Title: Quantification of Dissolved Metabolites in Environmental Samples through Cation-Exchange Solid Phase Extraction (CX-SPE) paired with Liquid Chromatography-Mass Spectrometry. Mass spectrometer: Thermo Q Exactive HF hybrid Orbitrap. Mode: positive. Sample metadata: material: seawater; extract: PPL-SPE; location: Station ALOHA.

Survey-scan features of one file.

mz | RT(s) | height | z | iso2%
140.082 | 508 | 3.1e5 | - | -
136.087 | 508 | 3.0e5 | - | -
151.098 | 508 | 2.9e5 | - | -
129.102 | 508 | 2.7e5 | - | -
154.098 | 508 | 2.6e5 | - | -
150.103 | 508 | 2.5e5 | - | -
163.098 | 508 | 2.4e5 | - | -
412.390 | 508 | 2.3e5 | - | -
138.103 | 508 | 2.2e5 | - | -
130.123 | 509 | 3.2e5 | - | -
60.058 | 512 | 3.4e5 | - | -
368.099 | 513 | 6.8e5 | - | -
340.083 | 513 | 2.9e5 | - | -
60.058 | 514 | 3.1e5 | - | -
91.030 | 518 | 2.5e5 | - | -
87.056 | 519 | 2.3e5 | - | -
130.159 | 524 | 3.1e6 | 1 | -
155.054 | 524 | 7.7e5 | 1 | -
60.058 | 524 | 3.5e5 | - | -
146.980 | 524 | 2.2e5 | - | -
429.016 | 524 | 2.1e5 | - | -
411.989 | 524 | 2.1e5 | - | -
177.036 | 525 | 3.1e5 | - | -
91.030 | 525 | 2.6e5 | - | -
236.073 | 525 | 2.5e5 | 1 | -
85.077 | 527 | 3.7e5 | - | -
234.077 | 528 | 5.4e6 | 1 | -
122.081 | 528 | 2.3e6 | 1 | -
445.165 | 528 | 1.0e6 | 1 | -
128.954 | 528 | 2.1e5 | - | -
250.051 | 529 | 7.1e5 | - | -
91.030 | 530 | 2.5e5 | - | -
104.071 | 535 | 1.5e6 | - | -
91.030 | 535 | 2.8e5 | - | -
62.061 | 536 | 2.9e5 | - | -
292.036 | 544 | 3.2e5 | - | -
60.058 | 547 | 4.1e5 | - | -
60.058 | 550 | 3.8e5 | - | -
194.085 | 552 | 2.9e5 | - | -
181.012 | 555 | 3.6e6 | - | -
109.076 | 555 | 1.1e6 | - | -
125.082 | 555 | 6.9e5 | - | -
118.087 | 555 | 5.0e5 | - | -
80.948 | 555 | 3.5e5 | - | -
123.092 | 555 | 2.9e5 | - | -
87.092 | 556 | 1.4e7 | 1 | -
73.077 | 556 | 9.0e6 | 1 | -
111.092 | 556 | 6.9e6 | - | -
101.071 | 556 | 5.4e6 | 1 | -
112.087 | 556 | 4.8e6 | 1 | -
97.077 | 556 | 4.7e6 | - | -
98.072 | 556 | 3.7e6 | - | -
85.077 | 556 | 2.8e6 | - | -
83.061 | 556 | 2.6e6 | 1 | -
113.108 | 556 | 2.2e6 | - | -
124.087 | 556 | 2.1e6 | 1 | -
126.103 | 556 | 1.5e6 | - | -
110.072 | 556 | 1.3e6 | - | -
129.102 | 556 | 1.2e6 | - | -
140.082 | 556 | 1.1e6 | - | -
130.098 | 556 | 1.1e6 | - | -
115.087 | 556 | 9.7e5 | - | -
103.087 | 556 | 9.3e5 | - | -
154.098 | 556 | 8.9e5 | - | -
122.072 | 556 | 8.6e5 | - | -
99.092 | 556 | 8.5e5 | - | -
128.118 | 556 | 7.9e5 | - | -
127.087 | 556 | 7.7e5 | - | -
136.087 | 556 | 7.7e5 | - | -
102.067 | 556 | 7.5e5 | - | -
150.103 | 556 | 6.7e5 | - | -
151.098 | 556 | 6.4e5 | - | -
138.103 | 556 | 6.4e5 | - | -
144.113 | 556 | 6.3e5 | - | -
113.071 | 556 | 6.2e5 | - | -
100.087 | 556 | 5.9e5 | - | -
163.098 | 556 | 5.7e5 | - | -
142.098 | 556 | 5.2e5 | - | -
126.066 | 556 | 5.1e5 | - | -
89.072 | 556 | 4.9e5 | - | -
75.056 | 556 | 4.8e5 | - | -
165.114 | 556 | 4.8e5 | - | -
125.071 | 556 | 4.7e5 | - | -
99.056 | 556 | 4.6e5 | - | -
155.093 | 556 | 4.5e5 | - | -
116.082 | 556 | 4.3e5 | - | -
149.082 | 556 | 4.1e5 | - | -
117.066 | 556 | 3.8e5 | - | -
128.082 | 556 | 3.8e5 | - | -
131.082 | 556 | 3.7e5 | - | -
84.056 | 556 | 3.5e5 | - | -
167.093 | 556 | 3.4e5 | - | -
178.109 | 556 | 3.4e5 | - | -
166.098 | 556 | 3.2e5 | - | -
148.087 | 556 | 3.2e5 | - | -
125.108 | 556 | 3.2e5 | - | -
175.098 | 556 | 3.1e5 | - | -
139.087 | 556 | 3.1e5 | - | -
190.109 | 556 | 3.0e5 | - | -
156.077 | 556 | 3.0e5 | - | -
152.082 | 556 | 2.9e5 | - | -
114.067 | 556 | 2.9e5 | - | -
170.093 | 556 | 2.8e5 | - | -
70.066 | 556 | 2.7e5 | - | -
172.108 | 556 | 2.6e5 | - | -
195.124 | 556 | 2.6e5 | - | -
81.045 | 556 | 2.5e5 | - | -
138.066 | 556 | 2.4e5 | - | -
100.051 | 556 | 2.4e5 | - | -
108.056 | 556 | 2.3e5 | - | -
202.109 | 556 | 2.3e5 | - | -
207.124 | 556 | 2.3e5 | - | -
155.087 | 556 | 2.2e5 | - | -
71.061 | 556 | 2.1e5 | - | -
158.093 | 556 | 2.1e5 | - | -
143.118 | 556 | 2.1e5 | - | -
211.119 | 556 | 2.1e5 | - | -
117.114 | 557 | 1.1e6 | 1 | -
153.090 | 557 | 6.5e5 | - | -
130.159 | 559 | 3.6e5 | - | -
194.118 | 561 | 5.4e5 | - | -
87.092 | 564 | 6.5e6 | 1 | -
73.077 | 564 | 3.6e6 | 1 | -
111.092 | 564 | 2.6e6 | 1 | 4
101.071 | 564 | 2.2e6 | 1 | -
97.077 | 564 | 1.8e6 | 1 | -
98.072 | 564 | 1.4e6 | - | -
85.077 | 564 | 1.2e6 | 1 | -
114.103 | 564 | 7.8e5 | - | -
126.103 | 564 | 7.4e5 | - | -
113.108 | 564 | 6.1e5 | - | -
130.098 | 564 | 6.0e5 | - | -
129.102 | 564 | 5.1e5 | - | -
103.087 | 564 | 4.7e5 | - | -
140.082 | 564 | 4.2e5 | - | -
115.087 | 564 | 4.1e5 | - | -
109.076 | 564 | 3.8e5 | - | -
127.087 | 564 | 3.6e5 | - | -
128.118 | 564 | 3.6e5 | - | -
102.067 | 564 | 3.4e5 | - | -
99.092 | 564 | 3.2e5 | - | -
154.098 | 564 | 3.2e5 | - | -
137.082 | 564 | 3.0e5 | - | -
144.113 | 564 | 2.9e5 | - | -
136.087 | 564 | 2.8e5 | - | -
142.098 | 564 | 2.6e5 | - | -
153.114 | 564 | 2.5e5 | - | -
100.087 | 564 | 2.5e5 | - | -
150.103 | 564 | 2.5e5 | - | -
151.098 | 564 | 2.5e5 | - | -
168.113 | 564 | 2.4e5 | - | -
117.103 | 564 | 2.3e5 | - | -
169.109 | 564 | 2.3e5 | - | -
89.071 | 564 | 2.2e5 | - | -
138.103 | 564 | 2.1e5 | - | -
169.072 | 566 | 4.2e5 | - | -
214.099 | 570 | 4.0e5 | - | -
60.058 | 572 | 4.3e5 | - | -
130.123 | 574 | 3.5e5 | 1 | -
212.095 | 575 | 5.4e7 | 1 | -
60.045 | 583 | 8.7e5 | - | -
118.087 | 585 | 3.1e5 | - | -
73.077 | 586 | 1.3e6 | 1 | -
111.092 | 586 | 1.0e6 | - | -
124.087 | 586 | 5.5e5 | - | -
73.077 | 589 | 6.0e5 | - | -
213.094 | 590 | 2.2e5 | - | -
605.063 | 590 | 2.2e5 | - | -
343.006 | 591 | 2.4e5 | - | -
270.148 | 592 | 1.6e6 | - | -
336.053 | 593 | 1.1e6 | - | -
285.047 | 593 | 5.5e5 | - | -
720.019 | 593 | 3.0e5 | - | -
389.056 | 593 | 2.8e5 | - | -
711.070 | 594 | 6.3e6 | 1 | -
709.073 | 594 | 3.0e6 | 1 | -
446.054 | 594 | 1.6e6 | - | -
444.057 | 594 | 1.4e6 | - | -
448.051 | 594 | 1.1e6 | - | -
179.041 | 594 | 8.3e5 | - | -
497.060 | 594 | 8.3e5 | - | -
707.076 | 594 | 7.1e5 | 1 | -
721.055 | 594 | 5.1e5 | 1 | 26
550.063 | 594 | 3.0e5 | - | -
716.025 | 594 | 3.0e5 | - | -
660.064 | 594 | 2.9e5 | - | -
658.067 | 594 | 2.6e5 | - | -
713.067 | 595 | 7.4e6 | 1 | 80
717.061 | 595 | 3.4e6 | 1 | 42
338.050 | 595 | 2.3e6 | - | -
340.047 | 595 | 1.9e6 | - | -
499.057 | 595 | 9.7e5 | - | -
342.044 | 595 | 8.3e5 | - | -
391.053 | 595 | 7.2e5 | - | -
501.054 | 595 | 7.2e5 | - | -
393.050 | 595 | 7.0e5 | - | -
552.060 | 595 | 6.9e5 | - | -
442.060 | 595 | 6.1e5 | - | -
553.059 | 595 | 5.7e5 | - | -
554.057 | 595 | 5.7e5 | 1 | 35
551.062 | 595 | 5.0e5 | - | -
450.048 | 595 | 4.1e5 | - | -
503.051 | 595 | 3.9e5 | - | -
287.044 | 595 | 3.8e5 | - | -
395.048 | 595 | 3.7e5 | - | -
283.050 | 595 | 3.6e5 | - | -
718.022 | 595 | 3.6e5 | - | -
607.060 | 595 | 2.7e5 | 1 | 52
495.063 | 595 | 2.6e5 | - | -
177.044 | 596 | 8.5e5 | - | -
181.038 | 596 | 2.5e5 | - | -
60.045 | 597 | 1.1e6 | - | -
60.058 | 597 | 4.6e5 | - | -
91.030 | 598 | 2.7e5 | - | -
80.948 | 599 | 4.0e5 | - | -
117.114 | 600 | 1.0e6 | - | -
292.036 | 601 | 2.7e5 | - | -
130.123 | 607 | 3.6e5 | - | -
445.165 | 609 | 3.6e5 | 1 | 9
104.071 | 610 | 1.3e6 | - | -
95.061 | 610 | 9.0e5 | 1 | -
250.051 | 611 | 5.7e5 | - | -
130.047 | 618 | 9.0e5 | 1 | 5
234.077 | 626 | 3.9e6 | 1 | -
87.092 | 640 | 8.9e5 | 1 | -
73.077 | 640 | 5.6e5 | - | -
111.092 | 640 | 4.1e5 | 1 | -
101.071 | 640 | 3.8e5 | - | -
91.030 | 640 | 2.4e5 | - | -
60.045 | 642 | 8.4e5 | - | -
367.094 | 647 | 9.4e6 | - | -
309.041 | 647 | 1.4e6 | 1 | -
340.083 | 647 | 2.3e5 | - | -
60.058 | 650 | 4.4e5 | - | -
62.061 | 650 | 3.2e5 | - | -
368.099 | 656 | 5.5e5 | - | -
101.071 | 672 | 2.1e5 | - | -
73.077 | 675 | 2.6e5 | - | -
353.056 | 691 | 1.3e6 | 1 | 2
375.038 | 691 | 2.2e5 | - | -
93.022 | 699 | 2.2e5 | - | -
60.045 | 743 | 8.7e5 | - | -
60.058 | 756 | 4.9e5 | - | -
377.146 | 759 | 1.3e6 | - | -
372.190 | 759 | 1.0e6 | - | -
189.005 | 765 | 2.5e5 | 1 | -
173.031 | 767 | 3.2e5 | - | -
60.045 | 824 | 1.1e6 | - | -
128.954 | 826 | 1.7e6 | - | -
62.982 | 852 | 2.7e5 | - | -
60.058 | 870 | 4.6e5 | - | -
164.921 | 877 | 6.3e5 | - | -
60.058 | 878 | 4.6e5 | - | -
270.148 | 878 | 1.3e6 | 1 | -
262.888 | 878 | 5.3e5 | - | -
382.837 | 878 | 2.1e5 | - | -
60.058 | 882 | 5.0e5 | - | -
137.983 | 883 | 1.3e6 | - | -
363.016 | 883 | 7.9e5 | - | -
478.010 | 883 | 5.7e5 | 1 | 19
593.004 | 883 | 5.3e5 | 1 | 25
230.995 | 883 | 4.2e5 | - | -
707.998 | 883 | 3.0e5 | 1 | 27
135.024 | 883 | 2.4e5 | - | -
367.971 | 883 | 2.3e5 | - | -
482.965 | 883 | 2.1e5 | - | -
133.028 | 884 | 5.5e6 | - | -
248.022 | 884 | 1.9e6 | - | -
144.982 | 884 | 5.6e5 | 1 | 42
252.977 | 884 | 5.6e5 | - | -
215.081 | 893 | 2.9e6 | - | -
60.058 | 894 | 4.9e5 | - | -
142.939 | 899 | 7.2e5 | - | -
262.888 | 900 | 6.2e5 | - | -
382.837 | 900 | 2.4e5 | - | -
270.148 | 903 | 1.6e6 | 1 | 6
118.087 | 903 | 3.8e5 | - | -
164.921 | 905 | 6.7e5 | - | -
60.058 | 921 | 4.1e5 | - | -
234.077 | 928 | 4.5e5 | - | -
60.058 | 936 | 4.5e5 | - | -
60.058 | 969 | 4.4e5 | - | -
60.058 | 979 | 4.9e5 | - | -
60.058 | 998 | 4.9e5 | - | -
60.058 | 1007 | 4.9e5 | - | -
60.058 | 1020 | 5.0e5 | - | -
60.064 | 1055 | 1.8e6 | - | -
60.058 | 1079 | 5.5e5 | - | -
269.125 | 1120 | 2.1e5 | - | -
164.067 | 1248 | 5.8e5 | - | -
143.040 | 1248 | 2.6e5 | - | -
141.051 | 1255 | 2.6e5 | - | -
123.041 | 1262 | 1.0e6 | - | -
62.982 | 1266 | 3.0e5 | - | -
234.918 | 1279 | 2.6e5 | - | -
186.944 | 1279 | 2.0e5 | - | -
128.954 | 1280 | 2.3e6 | - | -
139.018 | 1283 | 2.4e5 | - | -
97.992 | 1287 | 2.1e5 | - | -
87.056 | 1289 | 3.5e5 | - | -
87.092 | 1291 | 1.2e6 | - | -
111.092 | 1291 | 5.7e5 | - | -
126.103 | 1291 | 4.0e5 | - | -
103.087 | 1291 | 3.2e5 | - | -
